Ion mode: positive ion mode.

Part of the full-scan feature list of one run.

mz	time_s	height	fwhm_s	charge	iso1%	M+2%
432.234	232	2.8e1	3	-	-	-
171.111	232	2.0e1	2	-	-	-
1198.125	232	2.6e1	2	-	-	-
595.102	233	2.4e1	4	-	-	-
359.207	233	1.7e1	5	-	-	-
659.061	234	1.5e1	4	-	-	-
635.064	235	1.8e1	4	-	-	-
442.104	235	2.9e1	4	-	-	-
627.110	235	2.6e1	3	-	-	-
434.251	235	2.2e1	3	-	-	-
111.020	235	1.9e1	5	-	-	-
644.251	236	1.9e1	4	-	-	-
186.950	236	1.9e1	5	-	-	-
754.004	236	1.8e1	3	-	-	-
130.970	237	4.4e1	11	-	-	-
141.959	237	3.4e1	14	-	-	-
102.020	237	1.5e1	6	-	-	-
130.967	238	4.5e1	14	-	-	-
158.002	238	3.2e1	15	-	-	-
177.059	238	2.0e1	5	-	-	-
431.230	238	1.8e1	5	-	-	-
113.967	240	6.2e1	25	-	-	-
291.159	240	6.0e1	4	-	-	-
102.016	240	1.9e1	5	-	-	-
636.243	240	1.2e1	4	-	-	-
337.039	241	7.2e1	4	-	-	-
596.117	241	6.7e1	4	-	-	-
207.131	241	3.3e1	4	-	-	-
227.083	241	2.7e1	2	-	-	-
610.225	241	6.8e1	3	-	-	-
209.148	241	5.4e1	3	-	-	-
443.107	242	1.4e1	2	-	-	-
560.992	242	4.4e1	3	-	-	-
1747.195	243	7.6e1	2	-	-	-
592.067	243	7.2e1	3	2	58	-
665.025	243	5.7e1	4	-	-	-
664.016	243	5.7e1	3	-	-	-
619.021	243	5.2e1	4	-	-	-
571.054	243	2.6e1	4	-	-	-
330.531	243	2.0e1	4	-	-	-
959.049	245	4.5e1	2	-	-	-
603.056	245	3.2e1	5	-	-	-
1069.013	245	6.7e1	3	-	-	-
733.001	245	3.7e1	2	-	-	-
729.165	245	1.3e1	2	-	-	-
293.054	246	4.5e1	4	-	-	-
433.993	246	7.5e1	4	-	-	-
581.101	246	3.8e1	7	-	-	-
610.213	247	5.4e1	12	-	-	-
151.042	247	7.0e1	4	-	-	-
431.070	247	5.7e1	3	-	-	-
151.039	248	5.5e1	4	-	-	-
447.062	248	2.4e1	3	-	-	-
592.072	249	5.4e1	3	2	41	-
619.023	249	4.7e1	5	-	-	-
642.232	249	3.6e1	3	-	-	-
567.803	249	3.4e1	4	-	-	-
1152.172	249	2.4e1	2	-	-	-
1183.097	250	7.3e1	3	1	50	-
1130.179	250	4.7e1	3	-	-	-
664.026	250	4.4e1	3	-	-	-
1151.185	250	3.2e1	3	-	-	-
330.538	250	2.7e1	5	-	-	-
583.068	250	1.6e1	3	-	-	-
199.054	251	2.6e1	2	-	-	-
592.240	251	1.4e1	4	3	161	-
1159.197	252	1.8e1	3	-	-	-
577.110	253	3.3e1	2	-	-	-
102.015	253	1.4e1	4	-	-	-
177.051	253	2.9e1	3	-	-	-
128.952	253	2.9e1	3	-	-	-
115.967	254	1.1e1	6	-	-	-
757.164	254	3.4e1	4	-	-	-
186.952	255	2.3e1	10	-	-	-
168.061	256	4.2e1	3	-	-	-
449.082	256	3.8e1	4	-	-	-
434.089	257	5.1e1	3	-	-	-
1242.124	258	6.7e1	3	1	111	-
529.000	258	3.1e1	3	-	-	-
636.205	258	4.7e1	4	-	-	-
594.098	258	2.6e1	3	-	-	-
113.968	260	5.6e1	32	-	-	-
128.954	260	4.1e1	25	-	-	-
141.961	260	3.8e1	20	-	-	-
130.013	260	1.8e1	4	-	-	-
737.085	261	3.1e1	5	-	-	-
102.019	261	1.4e1	3	-	-	-
186.956	262	2.7e1	10	-	-	-
472.001	262	2.2e1	2	-	-	-
608.900	262	1.4e1	3	-	-	-
197.076	263	7.3e1	2	-	-	-
395.073	263	4.6e1	2	-	-	-
518.179	263	4.5e1	4	-	-	-
158.005	263	3.5e1	8	-	-	-
593.096	263	3.5e1	4	-	-	-
105.037	263	7.5e1	3	-	-	-
779.114	263	4.2e1	3	-	-	-
811.066	263	3.9e1	2	-	-	-
406.034	264	1.8e1	3	-	-	-
771.135	264	3.3e1	3	-	-	-
617.285	264	1.2e1	4	-	-	-
819.138	265	7.1e1	5	1	51	-
801.108	265	4.7e1	5	-	-	-
790.906	265	3.1e1	4	-	-	-
785.118	265	4.2e1	3	-	-	-
840.042	265	4.2e1	3	-	-	-
842.049	265	3.2e1	3	-	-	-
802.123	265	3.1e1	3	-	-	-
340.035	266	2.8e1	4	-	-	-
155.039	266	1.7e1	4	-	-	-
155.034	267	2.1e1	4	-	-	-
804.709	267	2.1e1	4	-	-	-
528.239	267	1.5e1	2	-	-	-
209.073	268	4.6e1	2	-	-	-
577.106	268	3.5e1	7	-	-	-
579.125	268	5.6e1	6	-	-	-
145.931	268	1.1e1	8	-	-	-
736.679	269	7.5e1	4	3	103	-
737.704	270	2.3e1	5	-	-	-
186.951	270	2.2e1	6	-	-	-
611.107	270	3.3e1	9	-	-	-
318.165	271	2.6e1	3	-	-	-
515.199	271	1.7e1	3	-	-	-
375.206	271	1.4e1	4	-	-	-
682.085	271	7.4e1	3	-	-	-
374.215	271	4.9e1	5	-	-	-
777.021	271	3.8e1	3	-	-	-
1365.145	271	2.8e1	2	-	-	-
566.116	271	2.7e1	3	-	-	-
235.175	271	1.8e1	5	-	-	-
112.964	272	1.1e1	10	-	-	-
201.121	272	2.1e1	3	-	-	-
508.198	272	1.7e1	3	-	-	-
111.985	273	1.3e1	6	-	-	-
609.136	275	4.1e1	4	-	-	-
111.023	275	3.1e1	17	-	-	-
186.951	276	3.4e1	8	-	-	-
581.103	277	3.4e1	3	-	-	-
481.196	278	4.7e1	3	-	-	-
193.080	278	4.4e1	3	-	-	-
137.061	279	7.5e1	3	-	-	-
175.077	279	1.6e1	5	-	-	-
609.136	281	5.6e1	4	-	-	-
111.984	282	1.7e1	4	-	-	-
832.164	284	2.0e1	4	-	-	-
450.077	284	5.3e1	3	-	-	-
128.953	284	4.7e1	4	-	-	-
698.665	284	1.5e1	3	-	-	-
699.016	285	2.6e1	4	-	-	-
157.999	285	3.5e1	6	-	-	-
736.336	285	2.1e1	5	-	-	-
387.108	285	1.7e1	3	-	-	-
344.238	286	5.3e1	3	-	-	-
656.135	286	2.0e1	5	-	-	-
112.023	286	1.1e1	4	-	-	-
113.967	286	4.9e1	7	-	-	-
141.960	286	3.4e1	24	-	-	-
623.176	286	2.2e1	4	-	-	-
323.051	286	1.5e1	4	-	-	-
581.111	287	1.4e1	5	-	-	-
787.157	288	2.5e1	3	-	-	-
158.004	289	3.6e1	22	-	-	-
110.022	289	1.6e1	10	-	-	-
130.010	289	1.4e1	11	-	-	-
128.953	289	3.7e1	6	-	-	-
207.060	289	3.2e1	3	-	-	-
311.118	289	1.2e1	3	-	-	-
503.151	290	1.7e1	3	-	-	-
374.982	290	5.7e1	3	-	-	-
165.054	290	5.2e1	4	-	-	-
800.135	291	4.5e1	4	-	-	-
857.061	291	3.8e1	3	-	-	-
1104.084	291	1.1e1	3	-	-	-
1571.280	291	4.4e1	4	-	-	-
816.134	291	2.3e1	3	-	-	-
1263.235	292	4.2e1	3	-	-	-
195.057	292	3.8e1	4	-	-	-
1542.259	292	3.7e1	4	-	-	-
1512.251	292	1.8e1	3	-	-	-
211.128	292	3.8e1	4	-	-	-
565.108	292	2.4e1	5	-	-	-
413.040	293	4.4e1	3	-	-	-
827.067	293	4.2e1	3	-	-	-
826.057	293	3.6e1	4	-	-	-
809.097	293	3.4e1	2	-	-	-
401.130	293	1.9e1	3	-	-	-
779.145	293	1.6e1	5	-	-	-
785.139	293	3.2e1	3	-	-	-
841.093	293	1.7e1	4	-	-	-
729.288	293	1.1e1	3	-	-	-
770.119	294	4.5e1	4	-	-	-
341.118	294	3.3e1	3	-	-	-
525.097	294	2.3e1	4	-	-	-
348.054	295	4.5e1	4	-	-	-
851.206	295	3.6e1	4	-	-	-
463.096	295	2.6e1	2	-	-	-
641.129	295	2.0e1	3	-	-	-
595.116	296	7.1e1	4	-	-	-
607.107	296	1.6e1	5	-	-	-
130.013	296	1.5e1	10	-	-	-
